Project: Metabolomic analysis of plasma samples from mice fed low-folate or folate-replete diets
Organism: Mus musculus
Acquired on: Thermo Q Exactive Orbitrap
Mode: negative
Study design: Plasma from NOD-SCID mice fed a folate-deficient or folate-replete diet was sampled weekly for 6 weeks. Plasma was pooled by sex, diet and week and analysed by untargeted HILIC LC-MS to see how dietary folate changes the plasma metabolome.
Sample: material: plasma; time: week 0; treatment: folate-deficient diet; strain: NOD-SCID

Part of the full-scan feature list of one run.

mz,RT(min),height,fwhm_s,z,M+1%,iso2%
401.058,10.76,7.9e4,7,-,-,-
366.975,10.76,6.9e4,5,-,-,-
167.998,10.76,6.9e4,8,-,-,-
383.048,10.76,6.4e4,6,-,-,-
421.040,10.76,6.2e4,8,-,-,-
219.063,10.76,5.4e4,9,-,-,-
374.960,10.76,5.4e4,5,-,-,-
336.994,10.76,4.8e4,5,-,-,-
166.018,10.76,4.7e4,8,-,-,-
427.055,10.76,4.5e4,7,-,-,-
419.069,10.76,4.4e4,7,-,-,-
220.900,10.76,4.3e4,6,-,-,-
229.012,10.78,5.3e5,13,1,8,-
330.954,10.78,2.1e5,5,-,-,-
374.848,10.78,9.5e4,5,-,-,-
245.126,10.78,8.2e4,11,-,-,-
323.063,10.78,6.4e4,12,-,-,-
210.008,10.78,5.6e4,21,-,-,-
601.140,10.78,4.4e4,14,-,-,-
288.997,10.80,2.0e5,12,-,-,-
307.008,10.80,1.5e5,12,-,-,-
326.989,10.80,1.2e5,8,-,-,-
298.024,10.80,1.1e5,13,-,-,-
96.966,10.80,8.6e4,9,-,-,-
410.920,10.80,7.0e4,6,-,-,-
114.936,10.82,1.8e5,328,-,-,-
259.013,10.82,1.7e5,13,-,-,-
261.029,10.82,1.6e5,8,-,-,-
571.042,10.82,1.1e5,11,-,-,-
556.788,10.82,5.9e4,18,-,-,-
454.813,10.82,4.5e4,28,-,-,-
176.928,10.82,4.1e4,5,-,-,-
170.997,10.84,4.5e5,21,-,-,-
308.058,10.84,2.6e5,49,-,-,-
133.014,10.84,2.1e5,5,-,-,-
296.983,10.84,1.2e5,12,-,-,-
330.880,10.84,8.9e4,28,-,-,-
224.024,10.84,6.9e4,14,-,-,-
355.089,10.84,6.1e4,35,-,-,-
295.987,10.84,5.6e4,12,-,-,-
194.039,10.84,5.2e4,22,-,-,-
312.978,10.84,4.9e4,8,-,-,-
576.763,10.84,4.7e4,18,-,-,-
298.858,10.84,4.5e4,8,-,-,-
752.744,10.84,4.3e4,14,-,-,-
198.918,10.86,3.7e5,41,-,-,-
390.901,10.86,3.2e5,9,-,-,-
534.805,10.86,3.1e5,19,-,-,-
436.829,10.86,2.8e5,20,-,-,-
394.847,10.86,2.5e5,30,1,11,-
474.813,10.86,2.4e5,18,1,13,-
412.870,10.86,1.9e5,22,-,-,-
107.934,10.86,1.6e5,207,-,-,-
652.759,10.86,1.5e5,12,-,-,-
632.785,10.86,1.1e5,14,-,-,-
669.019,10.86,8.9e4,9,-,-,-
554.781,10.86,7.4e4,13,-,-,-
296.895,10.86,7.2e4,23,-,-,-
178.885,10.86,7.2e4,16,-,-,-
265.148,10.86,6.8e4,18,-,-,-
394.960,10.86,5.9e4,9,-,-,-
526.825,10.86,5.4e4,11,-,-,-
376.836,10.86,5.3e4,16,-,-,-
222.008,10.86,4.9e4,12,-,-,-
291.013,10.86,4.7e4,14,-,-,-
419.012,10.86,4.7e4,16,-,-,-
822.582,10.86,4.5e4,23,-,-,-
397.891,10.86,4.3e4,11,-,-,-
608.837,10.86,4.2e4,9,-,-,-
185.903,10.86,4.2e4,7,-,-,-
598.787,10.86,4.1e4,18,-,-,-
103.004,10.88,4.2e5,11,-,-,-
139.007,10.88,3.6e5,18,-,-,-
610.803,10.88,3.5e5,9,-,-,-
289.039,10.88,3.2e5,13,1,15,-
167.002,10.88,2.0e5,13,-,-,-
398.887,10.88,1.6e5,9,-,-,-
135.945,10.88,1.3e5,11,-,-,-
510.861,10.88,1.3e5,11,-,-,-
316.870,10.88,1.1e5,12,-,-,-
357.000,10.88,1.1e5,16,-,-,-
251.002,10.88,1.1e5,11,-,-,-
538.820,10.88,8.1e4,8,-,-,-
674.742,10.88,6.9e4,12,-,-,-
504.012,10.88,6.7e4,16,-,-,-
572.791,10.88,4.7e4,13,-,-,-
732.725,10.88,4.6e4,8,-,-,-
333.060,10.90,1.9e5,12,-,-,-
196.895,10.90,1.6e5,14,-,-,-
458.854,10.90,1.0e5,16,-,-,-
96.944,10.90,7.8e4,9,-,-,-
488.878,10.90,7.6e4,6,-,-,-
294.928,10.90,6.7e4,9,-,-,-
136.992,10.90,6.5e4,15,-,-,-
730.761,10.90,5.5e4,11,-,-,-
432.857,10.90,5.5e4,14,-,-,-
254.034,10.90,5.3e4,12,-,-,-
854.538,10.90,5.0e4,38,-,-,-
552.803,10.90,4.7e4,19,-,-,-
541.030,10.90,4.5e4,15,-,-,-
728.797,10.90,4.4e4,12,-,-,-
465.305,10.90,4.0e4,18,-,-,-
259.023,10.92,3.6e5,20,-,-,-
80.965,10.92,2.7e5,28,-,-,-
163.025,10.92,2.4e5,16,-,-,-
532.843,10.92,1.3e5,20,-,-,-
221.061,10.92,1.0e5,14,-,-,-
298.999,10.92,9.5e4,11,-,-,-
514.824,10.92,9.2e4,9,-,-,-
360.877,10.92,8.7e4,23,-,-,-
654.765,10.92,6.3e4,16,-,-,-
428.858,10.92,5.9e4,19,-,-,-
245.972,10.92,5.4e4,13,-,-,-
496.864,10.92,5.2e4,12,-,-,-
882.568,10.92,5.1e4,47,-,-,-
440.843,10.92,4.7e4,15,-,-,-
105.936,10.94,2.6e5,212,-,-,-
518.820,10.94,5.9e4,27,-,-,-
177.004,10.94,4.6e4,13,-,-,-
266.968,10.94,4.5e4,12,-,-,-
285.018,10.94,4.4e4,21,-,-,-
168.991,10.96,2.9e5,9,-,-,-
317.147,10.96,1.2e5,11,-,-,-
277.033,10.96,7.6e4,14,-,-,-
406.035,10.96,6.5e4,27,-,-,-
630.821,10.96,6.2e4,19,-,-,-
237.903,10.96,6.1e4,33,-,-,-
105.019,10.98,2.4e5,35,-,-,-
196.867,10.98,2.2e5,183,-,-,-
434.865,10.98,1.7e5,30,-,-,-
234.948,10.98,9.7e4,12,-,-,-
467.092,10.98,7.8e4,11,-,-,-
237.981,10.99,1.7e5,8,-,-,-
321.064,10.99,1.3e5,8,-,-,-
96.973,10.99,8.4e4,14,-,-,-
335.043,10.99,8.1e4,8,-,-,-
299.015,10.99,5.9e4,15,-,-,-
333.028,10.99,4.5e4,7,-,-,-
133.056,10.99,4.2e4,14,-,-,-
320.068,10.99,4.1e4,8,-,-,-
182.997,11.01,3.3e5,11,-,-,-
71.014,11.01,2.2e5,12,-,-,-
308.992,11.01,8.9e4,7,-,-,-
274.026,11.01,7.8e4,8,-,-,-
230.992,11.01,6.8e4,11,-,-,-
351.038,11.01,6.5e4,8,-,-,-
72.993,11.01,5.1e4,12,-,-,-
230.913,11.01,4.8e4,11,-,-,-
236.945,11.01,4.7e4,9,-,-,-
843.565,11.01,4.1e4,48,-,-,-
275.022,11.03,2.8e5,8,-,-,-
116.935,11.03,1.0e5,247,-,-,-
386.970,11.03,9.6e4,8,-,-,-
378.887,11.05,8.6e4,21,-,-,-
189.004,11.05,8.3e4,11,-,-,-
252.973,11.05,6.6e4,9,-,-,-
496.795,11.05,5.5e4,23,-,-,-
394.932,11.05,4.2e4,14,-,-,-
288.157,11.05,4.2e4,7,-,-,-
454.839,11.07,1.7e5,32,-,-,-
254.937,11.07,1.5e5,12,-,-,-
280.910,11.07,8.4e4,26,-,-,-
763.566,11.07,5.5e4,90,-,-,-
289.033,11.07,5.3e4,11,-,-,-
221.947,11.07,4.7e4,11,-,-,-
316.955,11.09,1.9e5,13,-,-,-
272.948,11.09,9.0e4,13,-,-,-
152.927,11.09,6.1e4,78,-,-,-
194.943,11.09,4.8e4,9,-,-,-
574.799,11.09,4.5e4,13,-,-,-
438.854,11.09,4.4e4,30,-,-,-
236.988,11.11,2.6e5,18,-,-,-
336.888,11.11,2.0e5,43,-,-,-
356.862,11.11,1.8e5,30,-,-,-
476.821,11.11,6.8e4,22,-,-,-
232.903,11.11,6.7e4,38,-,-,-
315.959,11.11,5.3e4,11,-,-,-
313.970,11.11,4.4e4,19,-,-,-
318.877,11.11,4.4e4,46,-,-,-
385.115,11.13,8.5e4,14,-,-,-
235.992,11.13,5.6e4,18,-,-,-
456.847,11.13,5.6e4,31,-,-,-
216.917,11.13,4.4e4,52,-,-,-
314.966,11.15,1.7e5,19,-,-,-
424.050,11.15,1.2e5,14,-,-,-
255.913,11.15,1.1e5,34,-,-,-
258.992,11.15,9.2e4,14,-,-,-
200.987,11.15,6.3e4,11,-,-,-
335.158,11.15,6.3e4,13,-,-,-
156.937,11.15,5.6e4,43,-,-,-
220.900,11.17,7.7e4,31,-,-,-
396.855,11.17,7.5e4,27,-,-,-
256.911,11.17,7.3e4,26,-,-,-
316.878,11.17,5.1e4,19,-,-,-
392.944,11.17,4.8e4,16,-,-,-
293.136,11.17,4.2e4,8,-,-,-
296.870,11.19,2.1e5,18,-,-,-
358.888,11.19,1.0e5,31,-,-,-
146.010,11.19,4.5e4,7,-,-,-
428.017,11.19,4.2e4,31,-,-,-
421.067,11.21,2.0e5,19,1,15,-
374.847,11.21,1.6e5,19,-,-,-
118.952,11.21,1.4e5,78,-,-,-
392.858,11.21,9.8e4,12,-,-,-
315.880,11.21,8.6e4,13,-,-,-
136.950,11.21,6.8e4,83,-,-,-
230.997,11.21,6.7e4,12,-,-,-
136.962,11.21,6.1e4,42,-,-,-
307.152,11.23,1.3e5,11,-,-,-
372.859,11.23,7.8e4,33,-,-,-
200.944,11.23,6.7e4,49,-,-,-
434.852,11.23,4.5e4,25,-,-,-
198.992,11.25,6.3e4,11,-,-,-
238.899,11.25,5.0e4,46,-,-,-
294.906,11.25,4.8e4,35,-,-,-
340.877,11.25,4.3e4,28,-,-,-
332.891,11.25,4.2e4,18,-,-,-
380.870,11.25,4.1e4,31,-,-,-
175.947,11.27,8.3e4,25,-,-,-
313.891,11.27,8.3e4,38,-,-,-
439.097,11.27,7.0e4,11,-,-,-
253.924,11.27,6.0e4,40,-,-,-
847.597,11.29,2.3e5,254,-,-,-
416.866,11.29,4.2e4,27,-,-,-
203.104,11.31,1.5e5,9,-,-,-
135.024,11.31,6.3e4,7,-,-,-
217.036,11.31,5.1e4,13,-,-,-
390.955,11.33,9.3e4,14,-,-,-
260.893,11.33,5.7e4,22,-,-,-
328.938,11.35,2.0e5,12,-,-,-
229.047,11.35,1.4e5,21,-,-,-
276.896,11.35,1.3e5,36,-,-,-
338.888,11.35,1.1e5,65,-,-,-
289.116,11.35,9.6e4,9,-,-,-
423.023,11.35,7.1e4,8,-,-,-
238.911,11.35,5.7e4,31,-,-,-
152.987,11.37,4.3e5,11,-,-,-
310.989,11.37,1.3e5,16,-,-,-
75.009,11.37,1.2e5,32,-,-,-
260.910,11.37,9.2e4,63,-,-,-
317.100,11.37,6.1e4,11,-,-,-
346.949,11.37,5.9e4,12,-,-,-
228.997,11.39,8.3e4,14,-,-,-
239.004,11.39,7.1e4,14,-,-,-
387.970,11.39,6.4e4,14,-,-,-
236.911,11.39,5.0e4,52,-,-,-
223.046,11.39,4.7e4,11,-,-,-
278.921,11.39,4.4e4,25,-,-,-
388.966,11.41,2.4e5,14,-,-,-
182.997,11.41,1.1e5,15,-,-,-
466.944,11.41,9.3e4,15,-,-,-
254.921,11.41,5.8e4,46,-,-,-
356.100,11.41,5.5e4,9,-,-,-
220.047,11.41,4.1e4,7,-,-,-
201.136,11.43,1.2e5,15,-,-,-
403.148,11.43,1.2e5,11,-,-,-
356.899,11.43,5.8e4,60,-,-,-
312.892,11.44,4.6e5,45,-,-,-
189.052,11.44,1.4e5,12,-,-,-
294.881,11.44,1.2e5,44,-,-,-
262.963,11.44,7.4e4,11,-,-,-
176.020,11.44,6.7e4,11,-,-,-
408.880,11.44,5.4e4,33,-,-,-
104.035,11.44,4.9e4,9,-,-,-
167.108,11.44,4.1e4,63,-,-,-
241.980,11.46,1.6e5,11,-,-,-
390.869,11.46,9.6e4,25,1,25,-
235.914,11.46,8.8e4,46,-,-,-
261.008,11.48,4.4e5,14,1,12,5
330.902,11.48,1.9e5,46,-,-,-
241.060,11.48,1.3e5,17,-,-,-
378.982,11.48,5.1e4,9,-,-,-
337.001,11.48,4.7e4,11,-,-,-
252.925,11.50,5.4e5,50,-,-,-
357.000,11.50,6.1e4,9,-,-,-
332.111,11.50,5.4e4,9,-,-,-
348.913,11.50,4.4e4,27,-,-,-
221.183,11.50,4.0e4,17,-,-,-
523.058,11.52,2.4e5,12,1,17,-
96.977,11.52,1.4e5,86,-,-,-
306.077,11.54,1.7e5,41,1,13,-
132.030,11.54,1.2e5,11,-,-,-
304.061,11.54,1.1e5,11,-,-,-
175.036,11.54,8.4e4,8,-,-,-
194.906,11.54,6.3e4,66,-,-,-
383.099,11.54,5.6e4,15,-,-,-
215.056,11.54,5.6e4,19,-,-,-
485.995,11.54,5.4e4,14,-,-,-
185.046,11.54,4.2e4,17,-,-,-
643.020,11.54,4.2e4,12,-,-,-
447.064,11.56,3.7e5,12,1,15,8
429.089,11.56,3.0e5,12,1,13,10
545.041,11.56,1.4e5,11,-,-,-
567.026,11.56,6.0e4,11,-,-,-
272.089,11.56,5.4e4,13,-,-,-
834.527,11.56,4.3e4,51,-,-,-
303.084,11.58,2.7e5,11,-,-,-
432.092,11.58,1.4e5,12,-,-,-
469.046,11.58,8.2e4,12,-,-,-
554.138,11.58,7.4e4,11,1,35,-
217.072,11.58,5.3e4,50,-,-,-
340.941,11.58,4.0e4,19,-,-,-
285.073,11.60,1.3e5,9,-,-,-
226.942,11.62,1.4e5,11,-,-,-
859.540,11.62,6.2e4,70,-,-,-
288.960,11.62,4.7e4,12,-,-,-
275.089,11.64,4.7e5,9,1,12,-
188.020,11.64,2.0e5,11,-,-,-
861.557,11.64,1.7e5,69,-,-,-
90.019,11.64,1.2e5,21,-,-,-
144.031,11.64,9.0e4,11,-,-,-
366.938,11.64,5.2e4,13,-,-,-
367.029,11.64,5.1e4,9,-,-,-
372.067,11.64,4.1e4,14,-,-,-
390.042,11.66,7.2e4,11,-,-,-
145.098,11.66,4.7e4,15,-,-,-
324.130,11.68,4.7e4,14,-,-,-
296.123,11.70,6.6e4,9,-,-,-
858.529,11.70,6.0e4,49,-,-,-
372.118,11.70,5.3e4,12,-,-,-
400.125,11.70,4.9e4,11,-,-,-
125.025,11.70,4.4e4,34,-,-,-
665.217,11.72,6.4e4,12,-,-,-
883.539,11.72,5.8e4,47,-,-,-
888.573,11.74,1.2e5,67,1,38,-
351.058,11.76,4.1e5,11,1,14,-
209.031,11.76,3.0e5,14,-,-,-
857.525,11.76,1.2e5,67,-,-,-
208.935,11.78,1.0e5,54,-,-,-
289.068,11.78,9.6e4,11,-,-,-
118.999,11.78,9.6e4,11,-,-,-
271.058,11.78,7.0e4,11,-,-,-
909.555,11.78,5.1e4,47,-,-,-
261.073,11.78,4.0e4,10,-,-,-
887.567,11.80,3.0e5,67,-,-,-
371.099,11.80,2.9e5,12,1,17,-
292.892,11.80,1.2e5,47,-,-,-
862.560,11.80,8.5e4,45,1,46,-
833.523,11.80,7.7e4,66,-,-,-
221.155,11.80,4.7e4,45,-,-,-
98.398,11.80,4.7e4,40,-,-,-
260.125,11.82,3.0e5,11,-,-,-
149.010,11.82,1.1e5,14,-,-,-
210.932,11.84,4.9e4,56,-,-,-
146.046,11.86,2.3e5,10,-,-,-
307.152,11.86,9.1e4,29,-,-,-
190.036,11.86,6.2e4,11,-,-,-
381.204,11.86,4.7e4,65,-,-,-
286.014,11.86,4.6e4,66,-,-,-
220.937,11.86,4.3e4,34,-,-,-
246.992,11.88,1.4e5,14,-,-,-
310.903,11.88,8.5e4,44,-,-,-
158.944,11.88,7.7e4,65,-,-,-
176.943,11.88,5.2e4,64,-,-,-
140.072,11.88,4.5e4,71,-,-,-
214.940,11.88,4.3e4,59,-,-,-
154.948,11.90,4.8e5,42,-,-,-
237.125,11.90,3.8e5,73,1,15,-
196.929,11.90,9.7e4,66,-,-,-
232.925,11.92,2.1e5,44,-,-,-
173.958,11.92,9.4e4,40,-,-,-
155.947,11.92,4.7e4,39,-,-,-
174.955,11.94,7.0e4,40,-,-,-
276.932,11.94,6.9e4,39,-,-,-
79.957,11.94,4.3e4,23,-,-,-
221.952,11.96,7.3e4,15,-,-,-
224.916,11.96,6.4e4,39,-,-,-
257.925,11.96,4.3e4,38,-,-,-
156.944,11.98,5.0e4,37,-,-,-
188.940,11.98,4.3e4,39,-,-,-
205.036,12.00,3.8e5,12,1,9,-
401.110,12.00,1.5e5,13,1,21,-
203.057,12.00,1.2e5,14,-,-,-
238.109,12.00,1.0e5,84,-,-,-
846.594,12.02,4.4e5,255,-,-,-
168.982,12.02,1.7e5,13,-,-,-
200.969,12.02,8.1e4,13,-,-,-
112.937,12.02,7.3e4,13,-,-,-
205.973,12.02,7.1e4,13,-,-,-
166.975,12.04,2.1e5,9,-,-,-
136.008,12.04,1.2e5,14,-,-,-
639.138,12.04,1.2e5,11,1,19,-
236.024,12.04,1.1e5,11,-,-,-
244.953,12.04,1.1e5,8,-,-,-
313.005,12.04,1.0e5,18,-,-,-
322.931,12.04,7.9e4,7,-,-,-
226.942,12.04,7.1e4,9,-,-,-
206.047,12.04,5.9e4,34,-,-,-
731.108,12.04,4.9e4,13,-,-,-
753.090,12.04,4.7e4,11,-,-,-
308.575,12.04,4.4e4,13,-,-,-
633.130,12.06,2.9e5,12,1,26,9
614.151,12.06,1.3e5,11,1,22,46
677.095,12.06,5.0e4,11,-,-,-
649.102,12.06,4.0e4,9,-,-,-
305.069,12.08,5.4e5,11,2,24,-
655.112,12.08,1.0e5,12,1,23,-
308.073,12.10,2.2e5,12,-,-,-
661.119,12.10,4.2e4,11,-,-,-
390.982,12.12,6.0e4,18,-,-,-
